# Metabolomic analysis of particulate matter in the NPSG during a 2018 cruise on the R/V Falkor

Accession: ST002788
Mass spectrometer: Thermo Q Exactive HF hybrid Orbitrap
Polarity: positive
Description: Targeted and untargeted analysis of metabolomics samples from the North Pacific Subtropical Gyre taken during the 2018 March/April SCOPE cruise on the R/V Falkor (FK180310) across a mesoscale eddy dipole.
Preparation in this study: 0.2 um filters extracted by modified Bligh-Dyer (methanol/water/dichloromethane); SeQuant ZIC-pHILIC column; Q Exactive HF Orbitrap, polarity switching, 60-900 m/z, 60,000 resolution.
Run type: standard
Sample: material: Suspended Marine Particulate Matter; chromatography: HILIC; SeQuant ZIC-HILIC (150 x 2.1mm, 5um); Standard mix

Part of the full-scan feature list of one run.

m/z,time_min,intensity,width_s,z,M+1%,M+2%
106.065,6.61,5.8e4,11,-,-,-
99.092,6.61,4.9e4,10,-,-,-
237.112,6.61,4.6e4,9,-,-,-
291.070,6.63,1.0e5,22,-,-,-
173.117,6.63,6.5e4,14,-,-,-
184.097,6.63,5.5e4,15,-,-,-
274.128,6.63,4.6e4,8,-,-,-
195.088,6.64,5.5e4,8,-,-,-
116.118,6.64,5.3e4,12,-,-,-
137.027,6.66,6.8e4,19,-,-,-
127.112,6.66,6.3e4,19,-,-,-
225.123,6.67,5.5e4,18,-,-,-
122.105,6.67,4.9e4,9,-,-,-
235.133,6.67,4.1e4,6,-,-,-
193.020,6.69,6.7e4,10,-,-,-
136.076,6.69,5.6e4,22,-,-,-
337.204,6.69,5.4e4,8,-,-,-
221.117,6.69,5.4e4,7,-,-,-
239.985,6.69,5.1e4,13,-,-,-
281.138,6.69,4.9e4,4,-,-,-
273.169,6.69,4.7e4,7,-,-,-
171.065,6.70,1.8e5,357,-,-,-
315.301,6.70,5.1e4,13,-,-,-
338.181,6.70,4.3e4,5,-,-,-
245.121,6.72,6.8e4,14,-,-,-
126.103,6.72,4.9e4,7,-,-,-
222.134,6.73,5.8e4,17,-,-,-
214.144,6.73,5.2e4,15,-,-,-
257.102,6.73,4.0e4,7,-,-,-
96.045,6.75,4.9e4,26,-,-,-
318.112,6.75,4.2e4,12,-,-,-
139.050,6.78,5.2e4,9,-,-,-
100.040,6.78,4.7e4,15,-,-,-
139.143,6.80,2.0e5,28,-,-,-
138.136,6.80,6.2e4,11,-,-,-
151.098,6.80,5.5e4,12,-,-,-
128.107,6.80,4.7e4,10,-,-,-
144.102,6.80,4.1e4,9,-,-,-
93.138,6.83,7.8e4,19,-,-,-
444.867,6.83,5.4e4,8,-,-,-
243.207,6.83,5.3e4,6,-,-,-
200.128,6.83,5.0e4,8,-,-,-
138.099,6.83,4.9e4,16,-,-,-
354.939,6.86,4.9e4,6,-,-,-
331.175,6.86,4.8e4,15,-,-,-
100.087,6.86,4.3e4,16,-,-,-
151.035,6.87,7.8e4,17,-,-,-
126.078,6.87,5.4e4,23,-,-,-
116.118,6.87,5.2e4,20,-,-,-
188.092,6.87,5.2e4,38,-,-,-
222.170,6.87,5.1e4,17,-,-,-
184.097,6.90,5.0e4,19,-,-,-
396.223,6.90,4.9e4,13,-,-,-
136.051,6.92,2.5e5,16,-,-,-
133.032,6.92,1.6e5,16,-,-,-
192.102,6.92,5.1e4,16,-,-,-
318.112,6.92,4.1e4,5,-,-,-
205.090,6.93,1.7e5,15,-,-,-
175.079,6.93,1.2e5,16,-,-,-
231.028,6.93,9.1e4,18,-,-,-
107.072,6.93,6.2e4,9,-,-,-
234.072,6.93,5.9e4,12,-,-,-
196.133,6.93,5.0e4,25,-,-,-
112.087,6.95,6.7e4,149,-,-,-
199.181,6.95,5.7e4,19,-,-,-
107.050,6.95,4.4e4,13,-,-,-
183.113,6.95,3.9e4,6,-,-,-
418.244,6.98,4.8e4,16,-,-,-
244.191,6.98,4.6e4,15,-,-,-
104.053,6.98,4.1e4,9,-,-,-
198.087,6.99,6.8e4,19,-,-,-
123.965,6.99,6.6e4,48,-,-,-
325.202,7.01,5.1e4,15,-,-,-
214.107,7.01,4.8e4,12,-,-,-
85.029,7.01,3.8e4,5,-,-,-
84.045,7.02,8.8e4,73,-,-,-
203.021,7.02,6.1e4,10,-,-,-
271.008,7.02,6.0e4,24,-,-,-
150.027,7.02,5.6e4,22,-,-,-
114.055,7.02,5.2e4,23,-,-,-
137.133,7.02,4.8e4,7,-,-,-
149.082,7.04,5.9e4,73,-,-,-
161.133,7.04,4.9e4,16,-,-,-
151.098,7.04,4.4e4,7,-,-,-
213.160,7.05,5.5e4,20,-,-,-
243.207,7.07,4.6e4,13,-,-,-
64.017,7.07,4.6e4,7,-,-,-
237.112,7.07,4.2e4,9,-,-,-
188.038,7.08,1.5e5,18,-,-,-
188.071,7.08,1.4e5,19,-,-,-
225.079,7.08,1.1e5,18,-,-,-
318.155,7.08,5.0e4,15,-,-,-
83.086,7.08,4.8e4,10,-,-,-
251.164,7.08,4.7e4,5,-,-,-
205.097,7.10,1.2e5,17,-,-,-
257.102,7.10,4.4e4,6,-,-,-
228.232,7.10,3.9e4,4,-,-,-
177.132,7.13,6.4e4,12,-,-,-
136.076,7.13,5.7e4,41,-,-,-
442.869,7.13,5.5e4,22,-,-,-
272.149,7.13,4.8e4,10,-,-,-
295.191,7.13,4.5e4,5,-,-,-
142.123,7.16,4.7e4,5,-,-,-
374.217,7.18,4.2e4,6,-,-,-
141.031,7.19,2.2e5,22,-,-,-
161.092,7.19,1.1e5,28,-,-,-
195.088,7.19,5.1e4,33,-,-,-
450.270,7.19,4.1e4,7,-,-,-
198.149,7.21,4.5e4,12,-,-,-
274.129,7.21,4.3e4,5,-,-,-
324.077,7.22,6.3e4,62,-,-,-
164.107,7.22,6.0e4,140,-,-,-
294.191,7.22,5.4e4,9,-,-,-
199.181,7.22,5.1e4,14,-,-,-
160.013,7.22,5.1e4,13,-,-,-
228.131,7.22,5.1e4,8,-,-,-
221.154,7.22,3.9e4,7,-,-,-
244.118,7.24,6.0e4,79,-,-,-
177.058,7.24,5.7e4,10,-,-,-
140.107,7.24,5.5e4,12,-,-,-
163.033,7.24,4.4e4,7,-,-,-
123.007,7.25,4.4e4,8,-,-,-
162.984,7.27,8.4e4,172,-,-,-
73.065,7.27,5.3e4,33,-,-,-
354.940,7.27,5.0e4,12,-,-,-
138.099,7.27,4.3e4,13,-,-,-
172.181,7.28,5.8e4,12,-,-,-
153.102,7.30,5.5e4,35,-,-,-
222.149,7.30,5.2e4,42,-,-,-
131.118,7.31,1.9e5,192,-,-,-
198.113,7.31,8.3e4,45,-,-,-
154.057,7.31,6.9e4,14,-,-,-
177.036,7.31,6.7e4,8,-,-,-
357.191,7.31,5.4e4,23,-,-,-
159.065,7.31,5.4e4,14,-,-,-
256.079,7.31,5.3e4,10,-,-,-
164.981,7.31,4.5e4,11,-,-,-
153.055,7.33,2.4e5,113,-,-,-
174.113,7.33,2.0e5,41,-,-,-
174.039,7.33,1.6e5,14,-,-,-
221.117,7.33,6.6e4,8,-,-,-
149.133,7.33,6.4e4,86,-,-,-
138.028,7.33,6.4e4,99,-,-,-
126.103,7.33,6.4e4,90,-,-,-
200.042,7.33,5.9e4,19,-,-,-
107.050,7.33,5.3e4,12,-,-,-
103.051,7.33,5.3e4,7,-,-,-
227.201,7.33,5.1e4,7,-,-,-
114.066,7.33,4.5e4,9,-,-,-
63.064,7.34,1.8e5,522,-,-,-
135.030,7.34,8.7e4,12,-,-,-
203.092,7.34,7.2e4,81,-,-,-
275.091,7.34,5.5e4,57,-,-,-
410.238,7.34,4.7e4,11,-,-,-
200.128,7.34,4.7e4,8,-,-,-
95.049,7.36,9.4e4,5,-,-,-
164.117,7.36,8.6e4,15,-,-,-
221.023,7.36,4.9e4,32,-,-,-
271.117,7.36,4.8e4,6,-,-,-
96.089,7.36,4.2e4,5,-,-,-
176.092,7.37,1.9e5,18,-,-,-
221.084,7.37,1.0e5,16,-,-,-
346.222,7.37,6.4e4,53,-,-,-
270.012,7.37,5.3e4,13,-,-,-
124.004,7.37,4.5e4,17,-,-,-
287.149,7.39,8.1e4,68,-,-,-
147.081,7.40,5.9e4,6,-,-,-
96.045,7.40,5.6e4,56,-,-,-
130.967,7.40,5.3e4,51,-,-,-
167.067,7.42,5.1e4,11,-,-,-
145.050,7.43,8.3e4,18,-,-,-
250.093,7.43,6.3e4,43,-,-,-
157.097,7.43,5.8e4,16,-,-,-
318.155,7.43,5.1e4,27,-,-,-
241.030,7.45,1.0e5,15,-,-,-
100.040,7.45,5.4e4,42,-,-,-
272.149,7.46,5.4e4,21,-,-,-
141.066,7.46,5.3e4,17,-,-,-
267.122,7.46,4.9e4,16,-,-,-
128.107,7.46,4.8e4,12,-,-,-
128.082,7.48,5.5e4,23,-,-,-
154.123,7.48,4.8e4,65,-,-,-
172.116,7.49,9.5e4,183,-,-,-
290.269,7.51,6.6e4,56,-,-,-
242.139,7.51,5.1e4,44,-,-,-
188.092,7.51,4.4e4,4,-,-,-
325.201,7.51,4.3e4,9,-,-,-
95.049,7.54,9.0e4,7,-,-,-
216.123,7.54,6.1e4,44,-,-,-
150.027,7.54,5.3e4,20,-,-,-
340.348,7.55,4.6e4,9,-,-,-
122.032,7.57,2.2e5,15,-,-,-
181.105,7.57,1.6e5,14,-,-,-
206.139,7.57,7.4e4,24,-,-,-
338.217,7.57,6.0e4,55,-,-,-
172.181,7.57,4.8e4,9,-,-,-
332.170,7.57,4.4e4,11,-,-,-
127.050,7.57,4.3e4,8,-,-,-
114.055,7.58,5.5e4,28,-,-,-
257.102,7.58,4.9e4,8,-,-,-
184.105,7.58,4.8e4,5,-,-,-
352.980,7.58,4.6e4,8,-,-,-
190.144,7.61,2.4e5,17,-,-,-
237.987,7.61,1.5e5,75,-,-,-
168.102,7.61,1.2e5,91,-,-,-
231.983,7.61,7.2e4,62,-,-,-
124.004,7.61,6.6e4,63,-,-,-
126.078,7.61,5.1e4,9,-,-,-
227.289,7.61,4.5e4,6,-,-,-
163.112,7.63,7.1e4,87,-,-,-
127.112,7.63,6.4e4,81,-,-,-
392.288,7.63,6.0e4,78,-,-,-
368.228,7.63,5.6e4,19,-,-,-
195.088,7.63,5.4e4,22,-,-,-
253.180,7.63,5.3e4,18,-,-,-
337.205,7.63,4.5e4,8,-,-,-
374.217,7.63,4.5e4,9,-,-,-
106.066,7.64,4.9e4,13,-,-,-
198.149,7.64,4.8e4,8,-,-,-
135.067,7.64,4.5e4,11,-,-,-
244.191,7.64,4.5e4,5,-,-,-
156.991,7.66,8.4e4,253,-,-,-
184.097,7.66,4.5e4,8,-,-,-
95.049,7.67,9.7e4,9,-,-,-
85.029,7.67,8.2e4,23,-,-,-
122.072,7.67,6.1e4,14,-,-,-
390.212,7.70,6.1e4,9,-,-,-
105.045,7.70,4.7e4,6,-,-,-
137.132,7.70,4.4e4,13,-,-,-
107.049,7.70,4.3e4,5,-,-,-
191.107,7.72,5.8e4,11,-,-,-
105.074,7.75,7.7e4,221,-,-,-
123.007,7.75,5.6e4,33,-,-,-
127.050,7.75,3.7e4,9,-,-,-
126.078,7.76,5.0e4,9,-,-,-
316.175,7.76,4.8e4,14,-,-,-
173.117,7.76,4.4e4,6,-,-,-
191.074,7.78,1.4e5,14,-,-,-
169.061,7.78,1.4e5,16,-,-,-
222.134,7.78,6.5e4,13,-,-,-
406.243,7.78,5.6e4,13,-,-,-
313.164,7.78,5.4e4,9,-,-,-
275.149,7.78,5.3e4,7,-,-,-
253.180,7.78,5.1e4,22,-,-,-
331.175,7.78,4.9e4,7,-,-,-
128.082,7.78,4.8e4,4,-,-,-
147.113,7.78,4.6e4,15,-,-,-
136.076,7.79,4.4e4,15,-,-,-
216.006,7.79,3.8e4,7,-,-,-
95.050,7.81,9.6e4,7,-,-,-
290.196,7.81,6.0e4,49,-,-,-
123.965,7.81,5.6e4,16,-,-,-
153.127,7.81,5.6e4,38,-,-,-
222.109,7.81,5.1e4,5,-,-,-
297.170,7.81,4.9e4,34,-,-,-
73.065,7.81,4.6e4,13,-,-,-
117.102,7.81,4.6e4,9,-,-,-
252.144,7.82,5.9e4,24,-,-,-
410.238,7.82,4.9e4,7,-,-,-
224.128,7.82,4.4e4,31,-,-,-
172.181,7.84,4.1e4,12,-,-,-
213.099,7.85,2.5e5,254,-,-,-
198.124,7.85,2.4e5,14,-,-,-
154.134,7.85,6.4e4,11,-,-,-
346.222,7.85,6.2e4,29,-,-,-
368.228,7.85,5.4e4,12,-,-,-
376.197,7.85,4.2e4,9,-,-,-
239.095,7.87,5.4e4,8,-,-,-
100.040,7.87,5.4e4,32,-,-,-
332.170,7.87,5.0e4,12,-,-,-
140.107,7.87,4.8e4,27,-,-,-
239.985,7.88,7.2e4,55,-,-,-
284.295,7.88,6.3e4,107,-,-,-
113.096,7.88,5.0e4,22,-,-,-
84.056,7.88,4.9e4,10,-,-,-
83.086,7.88,4.4e4,15,-,-,-
269.035,7.88,3.8e4,6,-,-,-
143.067,7.90,9.1e4,301,-,-,-
173.117,7.90,5.8e4,13,-,-,-
103.087,7.90,5.8e4,47,-,-,-
238.988,7.90,5.6e4,33,-,-,-
130.967,7.90,5.3e4,24,-,-,-
278.211,7.90,4.7e4,19,-,-,-
213.160,7.91,5.8e4,88,-,-,-
185.026,7.91,5.1e4,14,-,-,-
221.023,7.91,4.8e4,13,-,-,-
115.095,7.91,4.8e4,5,-,-,-
294.191,7.91,4.5e4,8,-,-,-
203.092,7.93,6.1e4,51,-,-,-
272.149,7.93,5.1e4,21,-,-,-
420.259,7.93,4.1e4,19,-,-,-
157.170,7.94,7.6e4,193,-,-,-
257.102,7.94,5.8e4,18,-,-,-
266.160,7.94,5.5e4,14,-,-,-
188.092,7.96,5.5e4,14,-,-,-
111.039,7.96,5.4e4,19,-,-,-
112.040,7.96,5.1e4,25,-,-,-
198.149,7.96,4.8e4,12,-,-,-
166.050,7.96,4.3e4,14,-,-,-
138.099,7.96,4.1e4,7,-,-,-
436.254,7.97,5.1e4,18,-,-,-
199.006,7.97,4.3e4,13,-,-,-
226.107,7.97,4.0e4,8,-,-,-
156.079,7.99,9.5e4,16,-,-,-
95.049,7.99,8.7e4,6,-,-,-
167.154,7.99,5.7e4,26,-,-,-
207.102,7.99,5.7e4,33,-,-,-
128.082,7.99,4.9e4,31,-,-,-
140.107,7.99,4.4e4,10,-,-,-
183.113,7.99,4.2e4,14,-,-,-
123.117,8.00,1.5e5,13,-,-,-
318.112,8.00,7.4e4,114,-,-,-
167.143,8.00,5.6e4,25,-,-,-
218.103,8.00,5.2e4,13,-,-,-
325.201,8.00,4.1e4,9,-,-,-
143.107,8.02,5.4e4,37,-,-,-
437.996,8.02,5.1e4,9,-,-,-
152.047,8.02,4.5e4,16,-,-,-
193.002,8.02,4.5e4,10,-,-,-
216.005,8.02,4.3e4,8,-,-,-
110.084,8.03,5.3e4,8,-,-,-
242.020,8.03,5.1e4,19,-,-,-
143.055,8.03,4.7e4,13,-,-,-
204.159,8.05,1.0e5,15,-,-,-
196.097,8.05,7.5e4,43,-,-,-
290.269,8.05,6.0e4,18,-,-,-
288.934,8.05,4.2e4,10,-,-,-
224.128,8.06,5.3e4,20,-,-,-
354.939,8.08,5.5e4,10,-,-,-
163.133,8.08,4.2e4,13,-,-,-
97.040,8.08,3.8e4,15,-,-,-
242.947,8.09,1.5e5,26,-,-,-
114.055,8.09,5.5e4,19,-,-,-
226.107,8.09,5.2e4,21,-,-,-
227.091,8.09,5.2e4,36,-,-,-
311.185,8.09,5.1e4,16,-,-,-
223.064,8.09,4.9e4,5,-,-,-
136.087,8.09,4.6e4,6,-,-,-
145.050,8.11,6.4e4,19,-,-,-
347.886,8.11,5.0e4,14,-,-,-
280.175,8.11,5.0e4,8,-,-,-
247.118,8.11,4.2e4,4,-,-,-
95.049,8.13,8.5e4,12,-,-,-
191.107,8.13,5.4e4,24,-,-,-
436.254,8.13,4.6e4,23,-,-,-
172.181,8.13,4.4e4,6,-,-,-
204.964,8.14,1.9e5,24,-,-,-
188.951,8.14,9.0e4,23,-,-,-
165.127,8.14,6.3e4,36,-,-,-
246.942,8.14,5.7e4,15,-,-,-
84.056,8.14,5.1e4,14,-,-,-
222.149,8.14,4.9e4,14,-,-,-
91.543,8.14,4.5e4,23,-,-,-
128.107,8.14,4.2e4,9,-,-,-
202.967,8.16,1.8e5,22,-,-,-
145.927,8.16,6.2e4,15,-,-,-
143.929,8.16,5.7e4,8,-,-,-
105.066,8.16,4.4e4,14,-,-,-
96.045,8.16,4.3e4,6,-,-,-
207.068,8.17,1.5e5,12,-,-,-
366.051,8.17,1.2e5,13,-,-,-
283.906,8.17,7.8e4,13,-,-,-
103.051,8.17,5.7e4,23,-,-,-
243.958,8.17,5.0e4,10,-,-,-
275.149,8.17,4.8e4,21,-,-,-
376.196,8.17,4.1e4,5,-,-,-
244.944,8.19,2.1e5,26,1,24,-
155.070,8.19,1.6e5,56,-,-,-
76.103,8.19,6.9e4,15,-,-,-
257.102,8.19,5.6e4,36,-,-,-
192.123,8.19,5.3e4,15,-,-,-
200.934,8.19,5.3e4,11,-,-,-
202.931,8.19,5.1e4,14,-,-,-
392.287,8.19,5.0e4,22,-,-,-
360.201,8.19,4.5e4,16,-,-,-
229.978,8.20,1.2e5,25,-,-,-
242.139,8.20,4.4e4,5,-,-,-
285.971,8.22,8.6e4,20,-,-,-
278.211,8.22,5.3e4,7,-,-,-
196.133,8.22,4.1e4,11,-,-,-
225.079,8.23,8.9e4,22,-,-,-
150.027,8.23,5.3e4,38,-,-,-
243.207,8.23,4.1e4,8,-,-,-
154.072,8.26,1.5e5,14,-,-,-
111.039,8.26,6.5e4,18,-,-,-
241.960,8.26,5.7e4,13,-,-,-
199.006,8.28,5.8e4,37,-,-,-
172.181,8.28,4.6e4,12,-,-,-
237.148,8.29,7.6e4,55,-,-,-
283.973,8.29,7.1e4,25,-,-,-
239.164,8.29,5.4e4,52,-,-,-
277.199,8.29,5.3e4,31,-,-,-
185.154,8.29,4.0e4,8,-,-,-
200.042,8.31,9.5e4,52,-,-,-
187.108,8.31,7.3e4,70,-,-,-
252.144,8.31,6.8e4,27,-,-,-
167.154,8.31,5.4e4,24,-,-,-
324.077,8.31,4.9e4,16,-,-,-
107.050,8.31,4.5e4,13,-,-,-
207.102,8.31,4.4e4,6,-,-,-
